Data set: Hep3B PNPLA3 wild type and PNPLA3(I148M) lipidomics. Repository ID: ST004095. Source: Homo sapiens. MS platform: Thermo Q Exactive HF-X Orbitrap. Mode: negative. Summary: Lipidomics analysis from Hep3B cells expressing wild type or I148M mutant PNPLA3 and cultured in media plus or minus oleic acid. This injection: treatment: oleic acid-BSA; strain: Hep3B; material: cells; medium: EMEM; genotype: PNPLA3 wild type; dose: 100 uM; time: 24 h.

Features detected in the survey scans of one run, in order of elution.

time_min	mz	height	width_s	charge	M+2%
10.19	242.995	4.8e4	13	-	-
10.19	744.597	4.1e4	12	-	-
10.20	206.136	5.6e4	12	-	-
10.20	468.450	5.3e4	8	-	-
10.20	782.534	5.0e4	7	-	-
10.22	206.141	5.7e4	11	-	-
10.22	841.534	5.6e4	11	-	-
10.22	743.634	4.6e4	7	-	-
10.23	1630.101	7.9e4	5	-	-
10.23	619.467	7.8e4	16	-	-
10.23	723.507	5.5e4	7	-	-
10.25	918.548	3.8e5	12	1	17
10.25	895.535	1.5e5	7	1	-
10.25	872.537	1.2e5	6	-	-
10.25	1517.041	1.1e5	4	-	-
10.25	986.535	1.1e5	8	1	-
10.25	791.547	1.0e5	21	-	-
10.25	764.607	3.9e4	7	-	-
10.26	1554.070	5.0e4	7	-	-
10.27	1473.987	7.8e4	4	-	-
10.27	934.437	7.7e4	4	-	-
10.27	248.953	7.1e4	14	-	-
10.29	872.468	1.7e5	7	1	-
10.29	1542.050	1.3e5	13	1	-
10.29	866.450	1.2e5	6	1	-
10.29	736.131	9.1e4	4	-	-
10.29	742.352	7.2e4	5	-	-
10.31	674.476	1.4e5	18	-	-
10.31	206.972	1.1e5	16	-	-
10.33	1500.007	1.4e5	4	1	-
10.33	708.519	8.6e4	12	-	-
10.35	966.470	1.1e5	9	-	-
10.37	876.495	1.6e5	9	-	-
10.37	702.508	7.8e4	21	-	-
10.38	720.590	3.1e5	13	-	-
10.38	762.903	2.1e5	5	-	-
10.38	815.507	2.0e5	11	-	-
10.38	768.680	1.8e5	8	-	-
10.38	893.469	1.4e5	7	-	-
10.38	1568.072	1.3e5	6	1	-
10.38	474.286	8.4e4	13	-	-
10.39	898.483	3.2e5	10	1	-
10.39	735.582	2.3e5	20	-	-
10.39	762.131	1.8e5	8	-	-
10.39	467.447	1.6e5	20	-	-
10.39	1511.034	1.5e5	8	-	-
10.41	702.587	2.0e5	24	-	-
10.41	756.411	1.6e5	7	-	-
10.42	1537.047	3.9e5	8	1	71
10.42	892.466	2.5e5	10	-	-
10.42	214.135	1.8e5	96	-	-
10.42	571.469	1.4e5	7	-	-
10.42	544.450	1.4e5	8	-	-
10.44	815.652	3.3e5	11	1	-
10.44	508.473	2.5e5	8	-	-
10.44	721.586	2.4e5	13	1	-
10.44	1094.685	2.2e5	10	1	-
10.44	699.617	1.7e5	10	-	-
10.44	951.522	1.3e5	5	-	-
10.44	725.608	1.0e5	8	-	-
10.45	683.610	1.1e5	8	-	-
10.45	798.650	1.1e5	13	-	-
10.45	831.647	9.1e4	23	-	-
10.45	681.615	9.1e4	14	-	-
10.45	462.322	8.9e4	14	-	-
10.47	221.154	1.2e5	17	-	-
10.47	977.494	1.1e5	9	-	-
10.48	847.535	3.4e5	6	1	-
10.48	700.493	2.2e5	19	-	-
10.48	953.537	1.4e5	4	-	-
10.48	816.604	1.4e5	5	-	-
10.48	236.105	1.2e5	20	-	-
10.48	839.618	9.6e4	4	-	-
10.50	383.353	3.8e5	7	-	-
10.50	859.587	3.3e5	16	-	-
10.50	823.624	2.3e5	12	-	-
10.50	795.589	2.1e5	16	-	-
10.50	760.559	2.1e5	8	1	-
10.51	727.601	2.7e5	17	1	-
10.51	743.595	2.0e5	15	-	-
10.51	212.910	1.9e5	8	-	-
10.51	483.442	1.1e5	19	-	-
10.51	228.905	1.0e5	6	-	-
10.53	701.584	3.2e5	22	-	-
10.53	226.978	2.5e5	8	-	-
10.53	453.431	2.0e5	20	-	-
10.53	455.411	2.0e5	4	-	-
10.53	481.463	1.4e5	12	-	-
10.54	299.919	3.1e5	9	-	-
10.54	1570.057	2.1e5	7	1	-
10.54	425.400	1.9e5	19	-	-
10.54	873.459	1.9e5	5	-	-
10.54	397.368	1.7e5	41	-	-
10.54	794.556	1.2e5	9	-	-
10.54	1517.082	8.5e4	6	-	-
10.56	746.499	3.7e5	14	-	-
10.56	780.855	2.5e5	5	-	-
10.56	774.938	2.5e5	11	-	-
10.56	1475.147	1.7e5	9	-	-
10.57	773.154	3.5e5	6	1	-
10.57	768.297	2.4e5	4	-	-
10.58	742.633	1.6e5	30	-	-
10.60	747.952	3.7e5	10	-	-
10.60	1544.085	2.1e5	5	1	-
10.60	831.529	2.0e5	6	-	-
10.61	897.550	2.9e5	9	1	-
10.61	1503.114	9.1e4	9	-	-
10.63	741.649	3.0e5	11	-	-
10.63	800.613	1.4e5	9	-	-
10.63	754.574	1.3e5	9	-	-
10.63	1512.090	1.0e5	7	-	-
10.64	1518.119	3.9e5	7	1	36
10.64	748.954	2.0e5	7	-	-
10.66	737.537	2.1e5	11	-	-
10.66	748.201	1.6e5	10	-	-
10.67	833.601	1.1e5	4	-	-
10.69	772.517	1.6e5	14	-	-
10.69	835.533	1.3e5	6	-	-
10.69	1586.106	8.8e4	5	-	-
10.70	534.489	3.6e5	6	1	-
10.70	820.571	1.2e5	17	1	-
10.70	945.511	1.2e5	7	-	-
10.70	294.179	7.4e4	8	-	-
10.72	1553.126	2.6e5	8	1	50
10.72	1025.253	1.2e5	3	-	-
10.72	244.985	8.2e4	12	-	-
10.72	280.983	5.9e4	4	-	-
10.73	481.333	2.5e5	15	1	-
10.75	795.588	8.9e4	4	-	-
10.75	1656.121	7.9e4	4	1	-
10.76	918.549	3.7e5	8	1	-
10.76	473.283	3.3e5	14	-	-
10.76	815.651	2.7e5	11	1	-
10.76	831.648	1.4e5	4	-	-
10.76	597.485	1.4e5	5	-	-
10.76	844.597	1.0e5	9	-	-
10.76	859.586	8.2e4	4	-	-
10.76	986.536	7.3e4	4	-	-
10.78	849.566	3.5e5	6	-	-
10.78	719.587	3.2e5	10	-	-
10.78	977.766	1.3e5	4	1	-
10.78	465.268	6.4e4	4	-	-
10.78	795.682	6.3e4	4	-	-
10.79	1453.095	2.5e5	7	1	-
10.79	795.518	2.4e5	5	-	-
10.79	479.351	2.3e5	8	-	-
10.79	439.416	2.1e5	9	-	-
10.79	771.519	1.9e5	8	-	-
10.79	823.549	1.4e5	7	-	-
10.79	686.480	1.4e5	11	-	-
10.79	264.934	1.2e5	11	-	-
10.79	315.254	1.1e5	10	-	-
10.79	699.616	9.7e4	9	-	-
10.79	761.605	9.1e4	5	-	-
10.79	313.238	8.5e4	7	-	-
10.79	730.581	8.0e4	12	-	-
10.79	1179.736	7.1e4	4	-	-
10.81	747.522	3.2e5	6	1	-
10.81	806.537	2.9e5	7	1	-
10.81	722.617	2.8e5	7	1	-
10.81	553.338	2.1e5	5	-	-
10.81	1556.088	2.1e5	8	1	54
10.81	433.330	1.9e5	4	-	-
10.81	242.943	1.3e5	13	-	-
10.81	285.909	1.2e5	4	-	-
10.81	474.286	1.2e5	13	-	-
10.81	1070.685	1.0e5	5	-	-
10.82	562.229	3.8e5	7	-	-
10.82	473.344	3.2e5	6	1	-
10.82	732.497	2.9e5	5	-	-
10.82	531.350	2.8e5	5	-	-
10.82	511.326	2.8e5	5	-	-
10.82	501.268	2.2e5	5	-	-
10.82	720.590	1.6e5	10	-	-
10.82	1488.167	1.4e5	6	1	-
10.82	242.176	1.4e5	6	-	-
10.82	747.508	1.3e5	10	-	-
10.82	701.497	1.3e5	5	-	-
10.82	411.384	1.2e5	9	-	-
10.82	329.233	1.1e5	8	-	-
10.82	249.978	1.0e5	34	-	-
10.82	297.153	9.8e4	9	-	-
10.82	504.354	9.8e4	5	-	-
10.84	557.229	3.9e5	7	1	53
10.84	475.360	3.6e5	7	1	-
10.84	311.169	3.2e5	9	-	-
10.84	886.553	3.1e5	5	-	-
10.84	781.631	2.5e5	10	-	-
10.84	485.273	2.3e5	5	-	-
10.84	659.466	2.3e5	14	1	-
10.84	1582.104	2.0e5	5	1	65
10.84	517.262	1.9e5	4	-	-
10.84	453.431	1.5e5	25	-	-
10.84	1568.064	1.3e5	9	1	-
10.84	206.972	1.3e5	9	-	-
10.84	821.531	1.3e5	6	-	-
10.84	750.150	1.1e5	9	-	-
10.84	265.148	7.3e4	6	-	-
10.84	204.041	7.1e4	11	-	-
10.85	325.184	2.4e5	9	-	-
